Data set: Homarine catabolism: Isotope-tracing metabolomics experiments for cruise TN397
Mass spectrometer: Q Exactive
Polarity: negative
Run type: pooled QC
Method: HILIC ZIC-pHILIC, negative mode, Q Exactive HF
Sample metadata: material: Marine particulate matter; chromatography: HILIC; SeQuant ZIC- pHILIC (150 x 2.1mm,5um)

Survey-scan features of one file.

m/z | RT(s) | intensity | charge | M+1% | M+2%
180.077 | 261 | 5.8e4 | - | - | -
241.084 | 261 | 5.7e4 | - | - | -
229.084 | 261 | 5.2e4 | - | - | -
119.060 | 261 | 2.2e5 | - | - | -
117.020 | 261 | 1.3e5 | - | - | -
151.051 | 261 | 5.3e4 | - | - | -
72.008 | 262 | 1.1e5 | - | - | -
114.935 | 264 | 8.2e4 | - | - | -
109.941 | 264 | 4.4e4 | - | - | -
82.960 | 265 | 8.2e4 | - | - | -
134.054 | 266 | 7.7e4 | - | - | -
105.982 | 266 | 4.7e4 | - | - | -
61.004 | 268 | 7.3e4 | - | - | -
336.328 | 269 | 5.7e4 | - | - | -
146.965 | 270 | 2.2e5 | - | - | -
61.998 | 270 | 1.4e5 | - | - | -
72.016 | 270 | 1.3e5 | - | - | -
199.170 | 270 | 7.0e4 | - | - | -
110.071 | 270 | 6.1e4 | - | - | -
213.089 | 271 | 1.5e5 | - | - | -
237.089 | 271 | 1.2e5 | - | - | -
178.062 | 271 | 6.4e4 | - | - | -
116.933 | 271 | 4.5e4 | - | - | -
62.984 | 272 | 3.1e5 | - | - | -
63.999 | 272 | 1.2e5 | - | - | -
211.946 | 272 | 8.7e4 | - | - | -
249.098 | 272 | 6.6e4 | - | - | -
226.927 | 272 | 6.3e4 | - | - | -
119.035 | 273 | 1.1e5 | - | - | -
62.991 | 274 | 1.2e5 | - | - | -
94.004 | 274 | 9.6e4 | - | - | -
108.032 | 274 | 5.6e4 | - | - | -
104.024 | 275 | 2.0e5 | - | - | -
273.076 | 275 | 1.3e5 | - | - | -
115.006 | 275 | 7.1e4 | - | - | -
61.978 | 276 | 1.5e5 | - | - | -
162.078 | 277 | 2.3e5 | - | - | -
201.089 | 277 | 9.0e4 | - | - | -
123.985 | 278 | 5.5e4 | - | - | -
139.937 | 279 | 7.6e4 | - | - | -
103.039 | 279 | 4.6e4 | - | - | -
149.054 | 280 | 5.6e4 | - | - | -
235.953 | 281 | 6.1e4 | - | - | -
91.039 | 281 | 5.7e4 | - | - | -
189.089 | 282 | 8.3e4 | - | - | -
96.044 | 282 | 8.0e4 | - | - | -
137.035 | 282 | 1.3e5 | - | - | -
115.029 | 282 | 1.1e5 | - | - | -
227.105 | 282 | 8.0e4 | - | - | -
224.094 | 282 | 4.9e4 | - | - | -
82.048 | 282 | 4.7e4 | - | - | -
199.170 | 283 | 8.0e4 | - | - | -
108.045 | 283 | 5.9e4 | - | - | -
215.105 | 283 | 4.7e4 | - | - | -
160.070 | 285 | 5.3e4 | - | - | -
158.055 | 286 | 4.5e4 | - | - | -
77.968 | 286 | 4.2e4 | - | - | -
96.056 | 288 | 4.6e5 | - | - | -
93.008 | 288 | 4.3e5 | - | - | -
116.024 | 288 | 4.2e5 | - | - | -
146.071 | 288 | 3.8e5 | - | - | -
172.062 | 288 | 3.5e5 | - | - | -
89.013 | 288 | 3.1e5 | - | - | -
174.078 | 288 | 2.3e5 | - | - | -
161.046 | 288 | 2.2e5 | - | - | -
119.024 | 288 | 1.8e5 | - | - | -
213.089 | 288 | 1.6e5 | - | - | -
122.071 | 288 | 1.5e5 | - | - | -
134.059 | 288 | 1.4e5 | - | - | -
143.035 | 288 | 1.3e5 | - | - | -
191.093 | 288 | 1.3e5 | - | - | -
158.072 | 288 | 1.2e5 | - | - | -
193.073 | 288 | 1.0e5 | - | - | -
176.094 | 288 | 9.6e4 | - | - | -
174.067 | 288 | 9.3e4 | - | - | -
201.089 | 288 | 9.3e4 | - | - | -
172.070 | 288 | 8.2e4 | - | - | -
137.071 | 288 | 6.6e4 | - | - | -
221.155 | 288 | 6.5e4 | - | - | -
139.062 | 288 | 6.2e4 | - | - | -
178.073 | 288 | 6.0e4 | - | - | -
119.043 | 288 | 6.0e4 | - | - | -
205.073 | 288 | 4.7e4 | - | - | -
129.030 | 288 | 4.6e4 | - | - | -
129.045 | 288 | 4.5e4 | - | - | -
93.000 | 289 | 6.1e4 | - | - | -
176.082 | 290 | 9.1e4 | - | - | -
114.935 | 291 | 8.6e4 | - | - | -
214.081 | 292 | 1.1e5 | - | - | -
108.032 | 292 | 5.5e4 | - | - | -
128.034 | 292 | 5.4e4 | - | - | -
61.003 | 292 | 1.9e5 | - | - | -
115.006 | 292 | 5.3e4 | - | - | -
78.966 | 292 | 4.4e4 | - | - | -
154.087 | 293 | 1.1e5 | - | - | -
100.003 | 293 | 8.1e4 | - | - | -
134.894 | 293 | 7.2e4 | - | - | -
124.059 | 293 | 6.3e4 | - | - | -
112.014 | 293 | 5.8e4 | - | - | -
226.925 | 293 | 5.6e4 | - | - | -
61.998 | 294 | 1.1e5 | - | - | -
238.128 | 294 | 6.4e4 | - | - | -
200.057 | 294 | 5.7e4 | - | - | -
115.002 | 294 | 5.1e4 | - | - | -
221.154 | 295 | 5.1e4 | - | - | -
284.268 | 296 | 1.5e5 | - | - | -
230.105 | 296 | 7.6e4 | - | - | -
473.283 | 296 | 4.8e4 | - | - | -
135.970 | 297 | 8.7e4 | - | - | -
214.079 | 298 | 7.3e4 | - | - | -
293.176 | 298 | 7.2e4 | - | - | -
88.047 | 298 | 5.7e4 | - | - | -
129.045 | 298 | 4.5e4 | - | - | -
61.036 | 299 | 1.4e5 | - | - | -
121.059 | 299 | 8.7e4 | - | - | -
243.100 | 299 | 7.2e4 | - | - | -
164.071 | 300 | 4.2e5 | - | - | -
132.019 | 300 | 7.2e4 | - | - | -
239.113 | 300 | 4.4e4 | - | - | -
176.057 | 301 | 6.7e4 | - | - | -
115.006 | 301 | 5.9e4 | - | - | -
93.020 | 301 | 5.2e4 | - | - | -
91.039 | 301 | 5.0e4 | - | - | -
154.061 | 302 | 7.3e4 | - | - | -
159.030 | 302 | 6.9e4 | - | - | -
191.057 | 302 | 6.9e4 | - | - | -
97.003 | 302 | 5.3e4 | - | - | -
119.048 | 302 | 5.9e4 | - | - | -
223.073 | 302 | 5.7e4 | - | - | -
205.073 | 302 | 5.1e4 | - | - | -
239.106 | 303 | 8.5e4 | - | - | -
96.019 | 303 | 7.1e4 | - | - | -
78.918 | 303 | 6.6e4 | - | - | -
147.056 | 303 | 5.7e4 | - | - | -
215.105 | 303 | 5.5e4 | - | - | -
106.097 | 303 | 4.9e4 | - | - | -
115.014 | 303 | 4.5e4 | - | - | -
141.066 | 303 | 4.4e4 | - | - | -
117.020 | 304 | 1.1e5 | - | - | -
266.090 | 304 | 7.9e4 | - | - | -
87.019 | 304 | 7.2e4 | - | - | -
249.098 | 304 | 6.0e4 | - | - | -
116.034 | 304 | 5.9e4 | - | - | -
103.029 | 304 | 5.9e4 | - | - | -
226.921 | 304 | 4.8e4 | - | - | -
158.035 | 304 | 4.8e4 | - | - | -
129.030 | 304 | 4.8e4 | - | - | -
252.100 | 304 | 4.2e4 | - | - | -
187.081 | 306 | 6.3e4 | - | - | -
116.933 | 307 | 4.5e4 | - | - | -
213.089 | 308 | 1.5e5 | - | - | -
112.039 | 308 | 9.5e4 | - | - | -
125.071 | 308 | 8.9e4 | - | - | -
85.003 | 308 | 5.1e4 | - | - | -
151.070 | 308 | 5.0e4 | - | - | -
152.034 | 308 | 4.3e4 | - | - | -
61.115 | 309 | 2.5e5 | - | - | -
222.970 | 309 | 5.5e4 | - | - | -
185.046 | 309 | 4.8e4 | - | - | -
110.071 | 310 | 6.6e4 | - | - | -
90.027 | 311 | 1.7e5 | - | - | -
115.050 | 311 | 1.1e5 | - | - | -
83.043 | 311 | 7.7e4 | - | - | -
170.996 | 311 | 6.7e4 | - | - | -
242.105 | 311 | 5.1e4 | - | - | -
61.001 | 312 | 4.6e5 | - | - | -
61.027 | 312 | 1.0e5 | - | - | -
134.894 | 312 | 7.3e4 | - | - | -
179.057 | 312 | 7.1e4 | - | - | -
136.059 | 312 | 6.6e4 | - | - | -
154.947 | 312 | 5.1e4 | - | - | -
94.037 | 313 | 5.8e4 | - | - | -
61.998 | 313 | 1.5e5 | - | - | -
135.043 | 313 | 4.8e4 | - | - | -
61.036 | 314 | 1.1e5 | - | - | -
79.956 | 314 | 1.1e5 | - | - | -
82.960 | 314 | 7.1e4 | - | - | -
157.011 | 314 | 5.8e4 | - | - | -
61.005 | 314 | 5.7e4 | - | - | -
117.020 | 315 | 1.4e5 | - | - | -
68.024 | 315 | 1.0e5 | - | - | -
93.028 | 315 | 7.6e4 | - | - | -
99.055 | 315 | 5.5e4 | - | - | -
160.070 | 315 | 4.4e4 | - | - | -
93.019 | 316 | 6.9e4 | - | - | -
172.070 | 316 | 5.0e4 | - | - | -
80.024 | 317 | 7.9e4 | - | - | -
95.975 | 318 | 6.2e4 | - | - | -
215.094 | 318 | 5.6e4 | - | - | -
116.927 | 319 | 2.3e5 | - | - | -
74.990 | 320 | 7.3e4 | - | - | -
165.041 | 320 | 6.2e4 | - | - | -
154.061 | 320 | 5.2e4 | - | - | -
199.073 | 321 | 1.3e5 | - | - | -
213.089 | 322 | 1.2e5 | - | - | -
119.035 | 322 | 1.0e5 | - | - | -
105.982 | 322 | 5.8e4 | - | - | -
189.089 | 322 | 5.6e4 | - | - | -
211.912 | 322 | 4.4e4 | - | - | -
61.003 | 323 | 2.5e5 | - | - | -
91.039 | 323 | 5.6e4 | - | - | -
101.035 | 323 | 7.6e4 | - | - | -
112.014 | 323 | 6.2e4 | - | - | -
187.073 | 323 | 6.0e4 | - | - | -
108.045 | 323 | 4.8e4 | - | - | -
243.100 | 323 | 4.5e4 | - | - | -
227.202 | 325 | 5.0e4 | - | - | -
107.049 | 326 | 4.3e4 | - | - | -
114.935 | 327 | 8.6e4 | - | - | -
473.283 | 327 | 4.2e4 | - | - | -
117.091 | 328 | 5.0e4 | - | - | -
200.057 | 329 | 5.2e4 | - | - | -
126.066 | 329 | 4.9e4 | - | - | -
116.927 | 330 | 2.3e5 | - | - | -
120.043 | 330 | 4.7e4 | - | - | -
99.019 | 331 | 4.3e5 | - | - | -
127.050 | 331 | 1.6e5 | - | - | -
94.003 | 331 | 1.4e5 | - | - | -
123.019 | 331 | 1.3e5 | - | - | -
147.030 | 331 | 1.3e5 | - | - | -
100.003 | 331 | 9.3e4 | - | - | -
159.030 | 331 | 8.4e4 | - | - | -
131.043 | 331 | 7.5e4 | - | - | -
132.019 | 331 | 7.2e4 | - | - | -
119.048 | 331 | 7.1e4 | - | - | -
114.055 | 331 | 6.1e4 | - | - | -
172.070 | 331 | 5.4e4 | - | - | -
251.105 | 331 | 4.3e4 | - | - | -
214.081 | 332 | 1.0e5 | - | - | -
221.154 | 332 | 5.0e4 | - | - | -
226.916 | 332 | 4.3e4 | - | - | -
61.005 | 333 | 8.8e4 | - | - | -
117.019 | 333 | 9.8e4 | - | - | -
151.051 | 334 | 5.7e4 | - | - | -
78.966 | 334 | 4.5e4 | - | - | -
207.066 | 336 | 6.0e4 | - | - | -
192.089 | 336 | 4.7e4 | - | - | -
61.036 | 337 | 1.2e5 | - | - | -
77.968 | 337 | 5.7e4 | - | - | -
124.059 | 337 | 5.4e4 | - | - | -
117.091 | 337 | 4.9e4 | - | - | -
178.073 | 337 | 4.9e4 | - | - | -
116.079 | 337 | 4.7e4 | - | - | -
222.969 | 338 | 6.9e4 | - | - | -
83.043 | 339 | 7.0e4 | - | - | -
132.039 | 339 | 5.7e4 | - | - | -
110.071 | 340 | 5.3e4 | - | - | -
193.073 | 341 | 7.4e4 | - | - | -
61.027 | 344 | 1.0e5 | - | - | -
211.073 | 344 | 1.0e5 | - | - | -
116.034 | 344 | 8.8e4 | - | - | -
149.054 | 344 | 7.0e4 | - | - | -
122.054 | 344 | 6.1e4 | - | - | -
268.946 | 345 | 4.7e4 | - | - | -
123.982 | 345 | 4.5e4 | - | - | -
80.011 | 345 | 4.4e4 | - | - | -
129.030 | 346 | 4.9e4 | - | - | -
108.032 | 346 | 4.8e4 | - | - | -
187.062 | 348 | 1.8e5 | - | - | -
176.057 | 348 | 9.4e4 | - | - | -
132.019 | 348 | 8.2e4 | - | - | -
227.105 | 348 | 7.0e4 | - | - | -
164.065 | 348 | 5.7e4 | - | - | -
170.047 | 348 | 5.6e4 | - | - | -
151.039 | 348 | 4.8e4 | - | - | -
131.060 | 348 | 4.2e4 | - | - | -
172.957 | 350 | 1.9e5 | - | - | -
61.004 | 350 | 8.9e4 | - | - | -
140.985 | 350 | 8.9e4 | - | - | -
116.933 | 350 | 4.4e4 | - | - | -
88.047 | 350 | 4.4e4 | - | - | -
123.936 | 352 | 4.3e4 | - | - | -
93.019 | 353 | 6.1e4 | - | - | -
121.040 | 354 | 2.8e5 | - | - | -
104.024 | 354 | 2.6e5 | - | - | -
134.046 | 354 | 1.2e5 | - | - | -
125.071 | 354 | 1.0e5 | - | - | -
179.057 | 354 | 1.0e5 | - | - | -
152.082 | 354 | 8.6e4 | - | - | -
193.073 | 354 | 7.4e4 | - | - | -
218.105 | 354 | 7.3e4 | - | - | -
151.050 | 354 | 6.2e4 | - | - | -
96.044 | 354 | 6.0e4 | - | - | -
112.014 | 354 | 5.9e4 | - | - | -
157.011 | 354 | 5.3e4 | - | - | -
96.019 | 354 | 4.7e4 | - | - | -
116.024 | 355 | 2.9e5 | - | - | -
161.083 | 355 | 2.8e5 | - | - | -
117.020 | 355 | 1.3e5 | - | - | -
134.054 | 355 | 6.5e4 | - | - | -
199.170 | 355 | 6.3e4 | - | - | -
200.057 | 355 | 5.8e4 | - | - | -
205.073 | 355 | 4.8e4 | - | - | -
116.034 | 355 | 4.5e4 | - | - | -
215.105 | 356 | 6.9e4 | - | - | -
169.051 | 357 | 1.0e5 | - | - | -
77.968 | 357 | 6.5e4 | - | - | -
248.766 | 357 | 5.7e4 | - | - | -
66.017 | 357 | 5.5e4 | - | - | -
249.178 | 357 | 5.5e4 | - | - | -
211.912 | 357 | 5.4e4 | - | - | -
178.073 | 357 | 4.8e4 | - | - | -
185.949 | 357 | 4.7e4 | - | - | -
78.966 | 358 | 4.7e4 | - | - | -
152.001 | 359 | 1.2e5 | - | - | -
189.089 | 359 | 8.7e4 | - | - | -
137.071 | 359 | 7.9e4 | - | - | -
230.105 | 359 | 7.8e4 | - | - | -
191.057 | 359 | 6.8e4 | - | - | -
122.024 | 359 | 6.5e4 | - | - | -
105.982 | 359 | 6.1e4 | - | - | -
123.030 | 359 | 4.5e4 | - | - | -
214.081 | 360 | 8.5e4 | - | - | -
101.034 | 360 | 6.3e4 | - | - | -
152.038 | 361 | 9.6e4 | - | - | -
61.027 | 361 | 8.1e4 | - | - | -
61.017 | 362 | 4.4e5 | - | - | -
61.037 | 363 | 7.2e4 | - | - | -
114.935 | 363 | 1.0e5 | - | - | -
336.328 | 363 | 8.2e4 | - | - | -
229.084 | 363 | 6.4e4 | - | - | -
116.933 | 363 | 4.8e4 | - | - | -
61.004 | 364 | 9.2e4 | - | - | -
96.019 | 364 | 5.7e4 | - | - | -
152.035 | 367 | 4.7e4 | - | - | -
94.037 | 367 | 4.5e4 | - | - | -
473.283 | 367 | 4.5e4 | - | - | -
91.039 | 368 | 3.7e5 | - | - | -
107.037 | 370 | 1.4e5 | - | - | -
221.154 | 370 | 6.2e4 | - | - | -
61.043 | 370 | 5.9e4 | - | - | -
119.024 | 371 | 2.0e5 | - | - | -
174.078 | 371 | 1.8e5 | - | - | -
126.066 | 371 | 9.5e4 | - | - | -
126.030 | 371 | 9.3e4 | - | - | -
187.073 | 371 | 8.9e4 | - | - | -
191.057 | 371 | 6.5e4 | - | - | -
141.030 | 371 | 5.6e4 | - | - | -
175.062 | 372 | 4.2e5 | - | - | -
108.019 | 372 | 4.2e5 | - | - | -
134.071 | 372 | 4.1e5 | - | - | -
162.067 | 372 | 4.1e5 | 1 | 10 | 14
173.083 | 372 | 3.8e5 | - | - | -
177.078 | 372 | 3.8e5 | - | - | -
149.046 | 372 | 3.3e5 | - | - | -
160.062 | 372 | 3.2e5 | - | - | -
84.019 | 372 | 2.7e5 | - | - | -
189.078 | 372 | 2.6e5 | - | - | -
179.057 | 372 | 2.3e5 | - | - | -
202.073 | 372 | 2.3e5 | - | - | -
112.040 | 372 | 2.1e5 | - | - | -
200.094 | 372 | 2.0e5 | - | - | -
164.082 | 372 | 1.9e5 | - | - | -
190.073 | 372 | 1.8e5 | - | - | -
185.083 | 372 | 1.8e5 | - | - | -
94.040 | 372 | 1.7e5 | - | - | -
158.046 | 372 | 1.7e5 | - | - | -
225.089 | 372 | 1.7e5 | - | - | -
112.051 | 372 | 1.6e5 | - | - | -
201.078 | 372 | 1.6e5 | - | - | -
137.046 | 372 | 1.6e5 | - | - | -
115.050 | 372 | 1.5e5 | - | - | -
192.089 | 372 | 1.4e5 | - | - | -
204.089 | 372 | 1.3e5 | - | - | -
152.046 | 372 | 1.3e5 | - | - | -
93.028 | 372 | 1.2e5 | - | - | -
140.046 | 372 | 1.2e5 | - | - | -
188.057 | 372 | 1.1e5 | - | - | -
94.004 | 372 | 1.1e5 | - | - | -
147.030 | 372 | 1.1e5 | - | - | -
139.050 | 372 | 1.1e5 | - | - | -
178.062 | 372 | 1.1e5 | - | - | -
201.089 | 372 | 1.0e5 | - | - | -
215.105 | 372 | 1.0e5 | - | - | -
139.061 | 372 | 1.0e5 | - | - | -
143.035 | 372 | 1.0e5 | - | - | -
150.030 | 372 | 9.9e4 | - | - | -
228.089 | 372 | 9.9e4 | - | - | -
154.061 | 372 | 9.8e4 | - | - | -
110.071 | 372 | 9.7e4 | - | - | -
218.105 | 372 | 9.6e4 | - | - | -
196.062 | 372 | 8.9e4 | - | - | -
178.073 | 372 | 8.8e4 | - | - | -
152.082 | 372 | 8.2e4 | - | - | -
108.044 | 372 | 8.1e4 | - | - | -
99.055 | 372 | 8.1e4 | - | - | -
108.032 | 372 | 8.0e4 | - | - | -
176.082 | 372 | 7.8e4 | - | - | -
168.077 | 372 | 7.7e4 | - | - | -
176.057 | 372 | 7.1e4 | - | - | -
162.030 | 372 | 6.7e4 | - | - | -
109.941 | 372 | 6.7e4 | - | - | -
93.019 | 372 | 6.7e4 | - | - | -
207.088 | 372 | 6.6e4 | - | - | -
199.062 | 372 | 6.4e4 | - | - | -
241.085 | 372 | 6.1e4 | - | - | -
223.074 | 372 | 6.0e4 | - | - | -
112.014 | 372 | 5.0e4 | - | - | -
116.034 | 372 | 4.9e4 | - | - | -
220.084 | 372 | 4.9e4 | - | - | -
